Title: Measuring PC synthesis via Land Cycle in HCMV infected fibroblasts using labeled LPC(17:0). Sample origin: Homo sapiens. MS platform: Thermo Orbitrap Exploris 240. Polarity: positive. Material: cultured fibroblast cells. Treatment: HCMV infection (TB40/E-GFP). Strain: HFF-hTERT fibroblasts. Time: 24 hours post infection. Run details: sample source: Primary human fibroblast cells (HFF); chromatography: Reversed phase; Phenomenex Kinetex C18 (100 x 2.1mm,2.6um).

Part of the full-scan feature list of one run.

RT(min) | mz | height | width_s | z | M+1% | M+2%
8.20 | 783.606 | 1.1e5 | 15 | - | - | -
8.21 | 607.390 | 4.8e5 | 4 | 1 | 43 | -
8.21 | 762.559 | 4.7e5 | 3 | 1 | 47 | -
8.21 | 701.410 | 4.0e5 | 4 | 1 | 50 | -
8.21 | 577.480 | 2.4e5 | 4 | 1 | 41 | -
8.21 | 914.662 | 1.5e5 | 6 | - | - | -
8.21 | 832.699 | 1.3e5 | 2 | - | - | -
8.21 | 762.716 | 1.3e5 | 3 | - | - | -
8.21 | 537.166 | 8.4e4 | 9 | - | - | -
8.22 | 660.592 | 6.6e5 | 5 | 1 | 49 | -
8.22 | 593.597 | 4.0e5 | 4 | 1 | 39 | -
8.22 | 877.639 | 3.5e5 | 6 | 1 | 43 | -
8.22 | 611.544 | 3.3e5 | 7 | - | - | -
8.22 | 656.619 | 2.9e5 | 4 | 1 | 53 | -
8.22 | 537.488 | 2.9e5 | 4 | - | - | -
8.22 | 871.622 | 1.3e5 | 14 | - | - | -
8.22 | 869.606 | 1.2e5 | 6 | - | - | -
8.22 | 560.479 | 1.1e5 | 9 | - | - | -
8.22 | 620.494 | 1.0e5 | 11 | - | - | -
8.22 | 613.182 | 9.3e4 | 17 | - | - | -
8.23 | 885.786 | 6.4e5 | 4 | 1 | 65 | -
8.23 | 766.656 | 5.4e5 | 4 | 1 | 59 | -
8.23 | 652.671 | 3.5e5 | 5 | 1 | 58 | -
8.23 | 782.600 | 3.4e5 | 9 | - | - | -
8.23 | 853.650 | 3.2e5 | 16 | - | - | -
8.23 | 572.525 | 2.6e5 | 4 | - | - | -
8.23 | 771.637 | 2.1e5 | 4 | - | - | -
8.24 | 802.684 | 6.9e5 | 7 | - | - | -
8.24 | 843.657 | 3.3e5 | 9 | - | - | -
8.24 | 695.638 | 2.8e5 | 9 | - | - | -
8.24 | 816.574 | 2.3e5 | 13 | - | - | -
8.24 | 604.603 | 1.5e5 | 3 | - | - | -
8.24 | 442.295 | 1.1e5 | 15 | - | - | -
8.24 | 610.410 | 1.1e5 | 8 | - | - | -
8.25 | 610.540 | 6.9e5 | 9 | - | - | -
8.25 | 822.661 | 4.9e5 | 5 | 2 | 100 | -
8.25 | 615.496 | 4.2e5 | 7 | - | - | -
8.25 | 856.652 | 2.5e5 | 4 | - | - | -
8.25 | 965.625 | 2.3e5 | 8 | - | - | -
8.25 | 749.589 | 1.3e5 | 4 | - | - | -
8.25 | 865.147 | 1.2e5 | 8 | - | - | -
8.26 | 898.640 | 2.8e5 | 8 | - | - | -
8.26 | 575.503 | 1.9e5 | 10 | - | - | -
8.26 | 664.624 | 1.9e5 | 3 | - | - | -
8.26 | 720.554 | 1.4e5 | 12 | - | - | -
8.27 | 694.634 | 7.0e5 | 9 | - | - | -
8.27 | 890.664 | 6.8e5 | 11 | 1 | 54 | -
8.27 | 624.236 | 5.8e5 | 5 | 1 | 38 | 33
8.27 | 1645.338 | 4.4e5 | 4 | 1 | 74 | 55
8.27 | 867.151 | 3.4e5 | 4 | - | - | -
8.27 | 426.319 | 3.1e5 | 8 | 2 | 55 | -
8.27 | 630.619 | 3.1e5 | 4 | 1 | 54 | -
8.27 | 879.671 | 2.7e5 | 7 | 1 | 37 | -
8.27 | 803.690 | 2.4e5 | 7 | - | - | -
8.27 | 853.695 | 2.2e5 | 6 | 1 | 79 | -
8.27 | 786.633 | 2.2e5 | 12 | - | - | -
8.27 | 842.563 | 2.0e5 | 8 | 1 | 80 | -
8.27 | 895.626 | 2.0e5 | 14 | - | - | -
8.27 | 900.648 | 2.0e5 | 8 | - | - | -
8.27 | 904.156 | 1.8e5 | 9 | - | - | -
8.27 | 521.367 | 1.6e5 | 9 | - | - | -
8.27 | 1633.256 | 1.5e5 | 4 | - | - | -
8.27 | 870.665 | 1.2e5 | 4 | - | - | -
8.27 | 569.367 | 1.1e5 | 15 | - | - | -
8.27 | 212.201 | 1.1e5 | 6 | - | - | -
8.27 | 393.291 | 1.0e5 | 33 | - | - | -
8.27 | 763.530 | 9.5e4 | 8 | - | - | -
8.28 | 846.623 | 3.0e5 | 23 | 1 | 64 | -
8.28 | 833.160 | 3.0e5 | 6 | - | - | -
8.28 | 876.671 | 2.6e5 | 4 | - | - | -
8.28 | 1242.507 | 2.6e5 | 4 | - | - | -
8.28 | 858.662 | 2.6e5 | 4 | 1 | 42 | -
8.28 | 1241.006 | 2.2e5 | 3 | 1 | 93 | -
8.28 | 869.754 | 1.9e5 | 4 | - | - | -
8.28 | 850.628 | 1.7e5 | 8 | - | - | -
8.28 | 684.557 | 1.2e5 | 3 | - | - | -
8.28 | 704.578 | 1.2e5 | 9 | - | - | -
8.28 | 1232.014 | 1.2e5 | 3 | - | - | -
8.28 | 586.452 | 1.0e5 | 20 | - | - | -
8.29 | 203.081 | 5.3e5 | 8 | - | - | -
8.29 | 769.594 | 3.2e5 | 7 | - | - | -
8.29 | 897.786 | 3.0e5 | 3 | - | - | -
8.29 | 893.625 | 2.9e5 | 10 | - | - | -
8.29 | 849.653 | 1.6e5 | 20 | - | - | -
8.29 | 873.641 | 1.6e5 | 16 | - | - | -
8.30 | 778.573 | 5.7e5 | 8 | 1 | 39 | -
8.30 | 869.662 | 3.4e5 | 5 | 2 | 72 | -
8.30 | 203.085 | 2.9e5 | 8 | - | - | -
8.30 | 848.639 | 2.4e5 | 4 | - | - | -
8.30 | 901.147 | 1.7e5 | 6 | - | - | -
8.30 | 878.154 | 1.5e5 | 3 | 2 | 105 | -
8.30 | 828.122 | 1.4e5 | 4 | - | - | -
8.31 | 791.635 | 7.4e5 | 6 | - | - | -
8.31 | 971.641 | 4.5e5 | 8 | 1 | 52 | -
8.31 | 825.619 | 3.3e5 | 11 | - | - | -
8.31 | 894.625 | 3.0e5 | 13 | - | - | -
8.31 | 648.629 | 1.8e5 | 3 | - | - | -
8.31 | 831.659 | 1.5e5 | 4 | - | - | -
8.31 | 1139.820 | 1.3e5 | 4 | - | - | -
8.31 | 634.612 | 1.3e5 | 3 | - | - | -
8.31 | 546.360 | 1.2e5 | 8 | - | - | -
8.31 | 889.650 | 1.2e5 | 5 | - | - | -
8.31 | 866.589 | 1.0e5 | 13 | - | - | -
8.32 | 897.636 | 3.9e5 | 9 | - | - | -
8.32 | 920.644 | 3.1e5 | 8 | 1 | 64 | -
8.32 | 603.496 | 1.8e5 | 5 | - | - | -
8.32 | 688.200 | 1.0e5 | 26 | - | - | -
8.32 | 912.647 | 9.6e4 | 3 | - | - | -
8.33 | 598.541 | 2.7e5 | 5 | 1 | 50 | -
8.33 | 531.461 | 6.5e4 | 5 | - | - | -
8.35 | 682.634 | 3.8e5 | 4 | 1 | 48 | -
8.35 | 660.556 | 3.5e5 | 4 | 1 | 44 | -
8.35 | 665.512 | 1.3e5 | 3 | - | - | -
8.35 | 792.638 | 1.3e5 | 9 | - | - | -
8.35 | 824.553 | 1.2e5 | 4 | - | - | -
8.35 | 745.718 | 1.2e5 | 7 | - | - | -
8.35 | 830.607 | 1.1e5 | 6 | - | - | -
8.35 | 869.607 | 1.0e5 | 16 | - | - | -
8.35 | 440.359 | 1.0e5 | 7 | - | - | -
8.35 | 560.479 | 9.8e4 | 26 | - | - | -
8.36 | 1033.612 | 1.2e5 | 10 | - | - | -
8.36 | 966.627 | 1.2e5 | 9 | - | - | -
8.36 | 780.635 | 1.1e5 | 4 | - | - | -
8.36 | 907.261 | 7.3e4 | 6 | - | - | -
8.37 | 796.584 | 5.8e5 | 6 | 1 | 49 | -
8.37 | 720.650 | 3.0e5 | 6 | 1 | 57 | -
8.37 | 1075.871 | 2.5e5 | 4 | 1 | 73 | -
8.37 | 632.598 | 2.3e5 | 4 | 1 | 48 | -
8.37 | 626.587 | 2.0e5 | 7 | 1 | 56 | -
8.37 | 1064.721 | 1.9e5 | 4 | 1 | 64 | -
8.37 | 601.522 | 1.8e5 | 23 | - | - | -
8.37 | 1150.819 | 1.6e5 | 4 | 1 | 103 | -
8.37 | 818.564 | 1.5e5 | 5 | - | - | -
8.37 | 1172.800 | 1.4e5 | 6 | 1 | 63 | -
8.37 | 654.579 | 1.1e5 | 3 | - | - | -
8.37 | 956.741 | 1.1e5 | 3 | - | - | -
8.37 | 733.718 | 1.1e5 | 2 | - | - | -
8.38 | 636.557 | 3.8e5 | 6 | 1 | 57 | -
8.38 | 644.597 | 3.0e5 | 9 | 1 | 54 | -
8.38 | 872.638 | 2.0e5 | 20 | - | - | -
8.38 | 596.598 | 1.5e5 | 5 | - | - | -
8.39 | 786.682 | 5.2e5 | 4 | - | - | -
8.39 | 641.546 | 4.3e5 | 4 | - | - | -
8.39 | 808.665 | 4.2e5 | 4 | - | - | -
8.39 | 597.509 | 3.1e5 | 5 | - | - | -
8.39 | 696.614 | 2.1e5 | 5 | - | - | -
8.39 | 843.594 | 7.1e4 | 8 | - | - | -
8.40 | 806.606 | 3.8e5 | 6 | 1 | 48 | -
8.40 | 1000.766 | 3.6e5 | 5 | 1 | 71 | 22
8.40 | 641.512 | 2.2e5 | 7 | 1 | 47 | -
8.40 | 1215.992 | 2.1e5 | 3 | 1 | 77 | -
8.40 | 858.680 | 1.8e5 | 4 | 1 | 52 | -
8.40 | 399.338 | 9.4e4 | 7 | - | - | -
8.40 | 773.592 | 6.0e4 | 3 | - | - | -
8.41 | 594.582 | 5.4e5 | 4 | 1 | 37 | -
8.41 | 635.465 | 4.8e5 | 5 | 1 | 51 | -
8.41 | 811.666 | 4.3e5 | 8 | 1 | 55 | -
8.41 | 1022.746 | 3.2e5 | 6 | 1 | 53 | 26
8.41 | 636.592 | 3.0e5 | 4 | 1 | 53 | -
8.41 | 616.564 | 2.4e5 | 4 | 1 | 54 | -
8.41 | 695.703 | 2.2e5 | 5 | - | - | -
8.41 | 687.478 | 1.8e5 | 4 | 1 | 48 | -
8.41 | 828.587 | 1.3e5 | 6 | - | - | -
8.41 | 858.524 | 9.1e4 | 3 | - | - | -
8.41 | 602.523 | 8.7e4 | 8 | - | - | -
8.41 | 864.573 | 8.2e4 | 8 | - | - | -
8.41 | 704.469 | 6.5e4 | 3 | - | - | -
8.42 | 737.713 | 1.0e5 | 5 | - | - | -
8.43 | 861.682 | 3.9e5 | 8 | 1 | 62 | 20
8.43 | 831.711 | 9.7e4 | 3 | - | - | -
8.43 | 835.527 | 9.0e4 | 6 | - | - | -
8.43 | 299.062 | 7.2e4 | 7 | - | - | -
8.44 | 812.698 | 5.5e5 | 4 | - | - | -
8.44 | 834.680 | 4.5e5 | 4 | - | - | -
8.44 | 906.616 | 7.6e4 | 7 | - | - | -
8.45 | 663.495 | 1.6e5 | 6 | 1 | 45 | -
8.45 | 420.319 | 9.2e4 | 19 | - | - | -
8.45 | 624.556 | 9.2e4 | 9 | - | - | -
8.45 | 780.671 | 7.8e4 | 3 | - | - | -
8.45 | 708.650 | 6.8e4 | 4 | - | - | -
8.45 | 742.620 | 5.7e4 | 4 | - | - | -
8.46 | 820.663 | 5.9e5 | 4 | 1 | 50 | -
8.46 | 822.598 | 5.5e5 | 7 | 1 | 53 | -
8.46 | 798.682 | 5.3e5 | 4 | 1 | 56 | -
8.46 | 607.470 | 2.0e5 | 4 | 1 | 37 | -
8.46 | 819.658 | 1.9e5 | 8 | - | - | -
8.46 | 844.578 | 1.7e5 | 7 | 1 | 51 | -
8.46 | 569.514 | 1.7e5 | 4 | - | - | -
8.46 | 635.503 | 1.3e5 | 3 | - | - | -
8.46 | 630.546 | 1.1e5 | 3 | - | - | -
8.46 | 912.567 | 6.1e4 | 3 | - | - | -
8.47 | 721.718 | 7.6e5 | 6 | 1 | 47 | 17
8.47 | 800.652 | 7.6e5 | 13 | 1 | 44 | 10
8.47 | 838.685 | 6.0e5 | 8 | - | - | -
8.47 | 823.666 | 5.5e5 | 8 | - | - | -
8.47 | 481.425 | 5.0e5 | 5 | 1 | 28 | -
8.47 | 656.618 | 4.7e5 | 3 | 1 | 46 | -
8.47 | 854.663 | 3.6e5 | 13 | 1 | 60 | -
8.47 | 628.587 | 2.9e5 | 3 | 1 | 44 | -
8.47 | 848.653 | 2.9e5 | 11 | - | - | -
8.47 | 813.545 | 2.2e5 | 13 | - | - | -
8.47 | 669.578 | 2.1e5 | 3 | - | - | -
8.47 | 916.678 | 1.8e5 | 13 | 1 | 55 | -
8.47 | 479.393 | 1.7e5 | 4 | - | - | -
8.47 | 747.715 | 1.6e5 | 6 | 1 | 75 | -
8.47 | 834.524 | 1.5e5 | 47 | - | - | -
8.47 | 806.651 | 1.5e5 | 6 | 1 | 50 | -
8.47 | 707.702 | 1.5e5 | 6 | - | - | -
8.47 | 660.489 | 1.1e5 | 14 | - | - | -
8.47 | 678.640 | 1.1e5 | 4 | 1 | 49 | -
8.47 | 906.672 | 1.1e5 | 10 | - | - | -
8.47 | 874.669 | 9.9e4 | 8 | - | - | -
8.47 | 720.554 | 6.6e4 | 7 | - | - | -
8.47 | 785.653 | 6.6e4 | 4 | - | - | -
8.47 | 685.436 | 6.2e4 | 6 | - | - | -
8.48 | 814.561 | 1.2e5 | 28 | - | - | -
8.48 | 659.483 | 7.9e4 | 4 | - | - | -
8.49 | 718.633 | 8.2e4 | 4 | - | - | -
8.49 | 558.421 | 5.9e4 | 11 | - | - | -
8.50 | 846.679 | 2.7e5 | 5 | 1 | 51 | -
8.50 | 824.697 | 2.0e5 | 4 | 1 | 66 | -
8.50 | 668.577 | 6.3e4 | 4 | - | - | -
8.51 | 551.551 | 6.3e5 | 4 | 1 | 33 | -
8.51 | 652.672 | 2.9e5 | 4 | 1 | 49 | -
8.51 | 638.656 | 1.1e5 | 3 | - | - | -
8.51 | 976.765 | 8.7e4 | 4 | - | - | -
8.51 | 637.538 | 8.1e4 | 9 | - | - | -
8.51 | 932.632 | 7.6e4 | 9 | - | - | -
8.51 | 573.533 | 7.1e4 | 3 | - | - | -
8.51 | 382.171 | 6.9e4 | 31 | - | - | -
8.51 | 819.190 | 6.3e4 | 6 | - | - | -
8.52 | 763.729 | 5.7e5 | 4 | 1 | 56 | 15
8.52 | 684.590 | 3.0e5 | 5 | 1 | 43 | -
8.52 | 380.352 | 1.7e5 | 5 | - | - | -
8.52 | 771.609 | 9.9e4 | 8 | - | - | -
8.52 | 998.747 | 6.3e4 | 3 | - | - | -
8.52 | 866.589 | 6.3e4 | 8 | - | - | -
8.53 | 804.588 | 5.4e5 | 4 | 1 | 46 | -
8.53 | 756.635 | 2.1e5 | 6 | 1 | 54 | -
8.53 | 648.629 | 1.9e5 | 3 | 1 | 50 | -
8.53 | 826.570 | 1.9e5 | 5 | 1 | 54 | -
8.53 | 749.714 | 1.4e5 | 5 | - | - | -
8.53 | 688.622 | 9.4e4 | 3 | - | - | -
8.53 | 815.563 | 7.5e4 | 6 | - | - | -
8.53 | 820.188 | 6.9e4 | 4 | - | - | -
8.53 | 810.527 | 5.7e4 | 9 | - | - | -
8.54 | 849.683 | 3.5e5 | 8 | - | - | -
8.54 | 578.587 | 1.2e5 | 4 | - | - | -
8.54 | 818.188 | 1.1e5 | 6 | - | - | -
8.54 | 366.373 | 6.3e4 | 17 | - | - | -
8.55 | 808.621 | 1.6e5 | 13 | 1 | 49 | -
8.55 | 579.534 | 8.9e4 | 4 | - | - | -
8.55 | 840.730 | 8.1e4 | 4 | - | - | -
8.56 | 682.635 | 4.6e5 | 4 | 1 | 45 | -
8.56 | 654.603 | 2.9e5 | 4 | 1 | 50 | -
8.56 | 740.658 | 2.8e5 | 4 | 1 | 48 | -
8.56 | 633.486 | 1.9e5 | 4 | 1 | 37 | -
8.56 | 661.519 | 1.5e5 | 4 | - | - | -
8.56 | 754.672 | 1.4e5 | 5 | 1 | 45 | -
8.56 | 668.618 | 1.3e5 | 4 | 1 | 44 | -
8.56 | 685.499 | 1.2e5 | 4 | - | - | -
8.56 | 732.590 | 1.1e5 | 6 | - | - | -
8.56 | 656.563 | 1.0e5 | 4 | - | - | -
8.56 | 799.670 | 6.9e4 | 8 | - | - | -
8.56 | 754.573 | 6.5e4 | 8 | - | - | -
8.56 | 639.568 | 5.7e4 | 3 | - | - | -
8.58 | 339.289 | 5.2e5 | 4 | 1 | 28 | -
8.58 | 596.598 | 2.3e5 | 5 | 1 | 55 | -
8.58 | 1164.834 | 2.2e5 | 5 | 1 | 76 | 32
8.58 | 1186.815 | 2.0e5 | 4 | 1 | 59 | -
8.58 | 850.631 | 1.5e5 | 4 | - | - | -
8.58 | 595.530 | 1.5e5 | 4 | 1 | 59 | -
8.58 | 988.766 | 9.4e4 | 4 | 1 | 61 | -
8.59 | 690.651 | 8.7e4 | 5 | - | - | -
8.59 | 759.715 | 7.0e4 | 4 | - | - | -
8.59 | 830.603 | 6.7e4 | 8 | - | - | -
8.60 | 773.731 | 5.1e5 | 5 | 1 | 57 | 13
8.60 | 733.718 | 3.6e5 | 5 | 1 | 49 | 19
8.60 | 850.669 | 3.3e5 | 12 | - | - | -
8.60 | 694.592 | 1.8e5 | 4 | 1 | 50 | -
8.60 | 640.624 | 1.2e5 | 5 | - | - | -
8.60 | 716.676 | 1.0e5 | 11 | 1 | 60 | -
8.60 | 705.687 | 9.6e4 | 3 | - | - | -
8.60 | 772.734 | 9.3e4 | 4 | - | - | -
8.60 | 684.571 | 8.4e4 | 3 | - | - | -
8.60 | 719.703 | 7.7e4 | 3 | - | - | -
8.60 | 822.681 | 6.9e4 | 6 | - | - | -
8.60 | 736.581 | 6.3e4 | 5 | - | - | -
8.60 | 690.621 | 5.7e4 | 3 | - | - | -
8.61 | 672.607 | 3.0e5 | 9 | 1 | 51 | -
8.61 | 610.593 | 1.0e5 | 7 | - | - | -
8.61 | 791.743 | 5.8e4 | 3 | - | - | -
8.63 | 826.632 | 4.2e5 | 9 | 1 | 40 | -
8.63 | 780.588 | 3.3e5 | 6 | 1 | 49 | -
8.63 | 848.614 | 1.2e5 | 11 | 1 | 62 | -
8.63 | 773.653 | 9.6e4 | 6 | - | - | -
8.63 | 537.166 | 8.1e4 | 50 | - | - | -
8.63 | 652.624 | 7.7e4 | 5 | - | - | -
8.63 | 870.596 | 6.6e4 | 4 | - | - | -
8.64 | 758.606 | 7.7e5 | 7 | 1 | 50 | -
8.64 | 622.613 | 4.0e5 | 4 | 1 | 50 | -
8.64 | 851.671 | 2.2e5 | 13 | - | - | -
8.64 | 802.570 | 1.4e5 | 6 | 1 | 48 | -
8.64 | 644.596 | 1.1e5 | 6 | - | - | -
8.64 | 723.734 | 7.0e4 | 3 | - | - | -
8.64 | 751.563 | 6.9e4 | 8 | 1 | 68 | -
8.64 | 704.518 | 5.7e4 | 4 | - | - | -
8.65 | 892.679 | 4.3e5 | 18 | 1 | 63 | -
8.65 | 666.640 | 2.3e5 | 4 | 1 | 43 | -
8.65 | 590.587 | 2.1e5 | 4 | 1 | 41 | -
8.65 | 608.598 | 1.8e5 | 4 | - | - | -
8.65 | 618.546 | 1.1e5 | 4 | - | - | -
8.65 | 623.501 | 9.6e4 | 3 | - | - | -
8.65 | 709.719 | 9.3e4 | 3 | - | - | -
8.65 | 503.356 | 9.0e4 | 16 | - | - | -
8.65 | 630.579 | 8.7e4 | 3 | - | - | -
8.66 | 764.639 | 2.1e5 | 34 | - | - | -
8.66 | 609.594 | 1.6e5 | 4 | - | - | -
8.66 | 782.650 | 1.3e5 | 6 | 1 | 72 | -
8.66 | 702.640 | 1.0e5 | 3 | 1 | 58 | -
8.66 | 688.622 | 8.2e4 | 3 | - | - | -
8.66 | 861.679 | 7.5e4 | 4 | - | - | -
8.66 | 361.274 | 7.1e4 | 4 | - | - | -
8.67 | 878.688 | 3.3e5 | 4 | 1 | 35 | -
8.67 | 708.650 | 2.9e5 | 5 | 1 | 37 | -
8.67 | 830.664 | 2.9e5 | 9 | 1 | 42 | -
8.67 | 899.802 | 2.2e5 | 4 | 1 | 52 | -
8.67 | 710.714 | 1.9e5 | 3 | - | - | -
8.67 | 686.573 | 1.4e5 | 4 | - | - | -
8.67 | 877.689 | 1.3e5 | 7 | - | - | -
8.67 | 766.675 | 1.3e5 | 5 | - | - | -
8.67 | 866.743 | 1.2e5 | 4 | 1 | 54 | -
8.67 | 804.703 | 1.2e5 | 8 | - | - | -
8.67 | 650.645 | 1.1e5 | 4 | - | - | -
8.67 | 856.707 | 1.0e5 | 3 | - | - | -
8.67 | 881.684 | 8.6e4 | 9 | - | - | -
8.67 | 659.501 | 8.6e4 | 5 | - | - | -
8.67 | 871.770 | 8.5e4 | 4 | - | - | -
8.67 | 1001.657 | 8.0e4 | 5 | - | - | -
8.67 | 1085.753 | 7.9e4 | 4 | - | - | -
8.67 | 546.360 | 6.8e4 | 15 | - | - | -
8.67 | 792.671 | 6.3e4 | 7 | - | - | -
8.67 | 674.505 | 6.1e4 | 10 | - | - | -
8.68 | 603.535 | 5.2e5 | 6 | 1 | 42 | -
8.68 | 902.666 | 2.6e5 | 4 | 1 | 37 | -
8.68 | 632.634 | 2.4e5 | 3 | 1 | 46 | -
8.68 | 896.643 | 1.7e5 | 9 | - | - | -
8.68 | 967.639 | 1.6e5 | 7 | 1 | 54 | -
8.68 | 760.617 | 1.5e5 | 9 | 1 | 40 | -
8.68 | 680.620 | 1.4e5 | 6 | 1 | 51 | -
8.68 | 742.692 | 1.2e5 | 10 | 1 | 58 | -
8.68 | 621.546 | 8.0e4 | 3 | - | - | -
8.68 | 694.635 | 7.7e4 | 9 | - | - | -
8.68 | 536.400 | 7.5e4 | 48 | - | - | -
8.69 | 826.668 | 4.5e5 | 18 | 1 | 51 | -
8.69 | 605.512 | 1.4e5 | 9 | 1 | 44 | -
8.69 | 721.718 | 1.3e5 | 4 | - | - | -
8.69 | 685.654 | 1.0e5 | 11 | - | - | -
8.69 | 762.626 | 7.8e4 | 11 | - | - | -
8.69 | 663.553 | 6.3e4 | 8 | - | - | -
8.69 | 435.322 | 6.2e4 | 9 | - | - | -
8.70 | 698.255 | 7.4e5 | 5 | 1 | 58 | 46
8.70 | 656.598 | 6.5e5 | 4 | 1 | 52 | 21
8.70 | 520.509 | 6.3e5 | 4 | 1 | 40 | -
8.70 | 838.184 | 2.4e5 | 6 | - | - | -
8.70 | 922.660 | 1.9e5 | 9 | 1 | 61 | -
8.70 | 600.556 | 1.8e5 | 4 | 1 | 32 | -
8.70 | 880.678 | 1.2e5 | 13 | - | - | -
8.70 | 660.613 | 1.1e5 | 7 | - | - | -
8.70 | 661.615 | 9.3e4 | 4 | - | - | -
8.70 | 963.629 | 8.3e4 | 8 | - | - | -
8.70 | 704.517 | 6.5e4 | 14 | - | - | -
8.71 | 860.696 | 7.2e5 | 4 | 1 | 59 | 14
8.71 | 735.734 | 7.1e5 | 4 | 1 | 54 | 18
8.71 | 730.614 | 6.9e5 | 4 | 1 | 55 | 13
8.71 | 838.714 | 5.7e5 | 4 | 1 | 68 | -
8.71 | 694.719 | 4.1e5 | 4 | 1 | 45 | -
8.71 | 895.642 | 2.2e5 | 7 | - | - | -
8.71 | 692.655 | 2.2e5 | 4 | 1 | 44 | -
8.71 | 732.649 | 2.1e5 | 4 | 1 | 32 | -
8.71 | 899.653 | 2.1e5 | 7 | 1 | 70 | -
8.71 | 973.657 | 1.9e5 | 9 | 1 | 78 | -
8.71 | 761.731 | 1.7e5 | 4 | 1 | 55 | -
8.71 | 565.519 | 1.5e5 | 6 | 1 | 35 | -
8.71 | 874.654 | 1.5e5 | 25 | - | - | -
8.71 | 939.834 | 1.5e5 | 3 | 1 | 49 | -
8.71 | 427.327 | 1.2e5 | 6 | - | - | -
8.71 | 871.683 | 7.5e4 | 9 | - | - | -
8.71 | 1041.644 | 7.0e4 | 8 | - | - | -
8.71 | 713.587 | 6.0e4 | 4 | - | - | -
8.72 | 662.572 | 5.9e5 | 4 | 1 | 55 | 11
8.72 | 746.666 | 4.4e5 | 4 | 1 | 50 | -
8.72 | 784.622 | 4.3e5 | 8 | 1 | 44 | -
8.72 | 667.527 | 3.6e5 | 4 | 1 | 51 | -
8.72 | 806.603 | 1.7e5 | 7 | - | - | -
8.72 | 853.655 | 1.7e5 | 6 | - | - | -
8.72 | 820.702 | 9.3e4 | 4 | - | - | -
8.72 | 852.646 | 7.3e4 | 14 | - | - | -
8.72 | 990.647 | 6.5e4 | 5 | - | - | -
8.73 | 918.695 | 1.9e5 | 11 | 1 | 60 | -
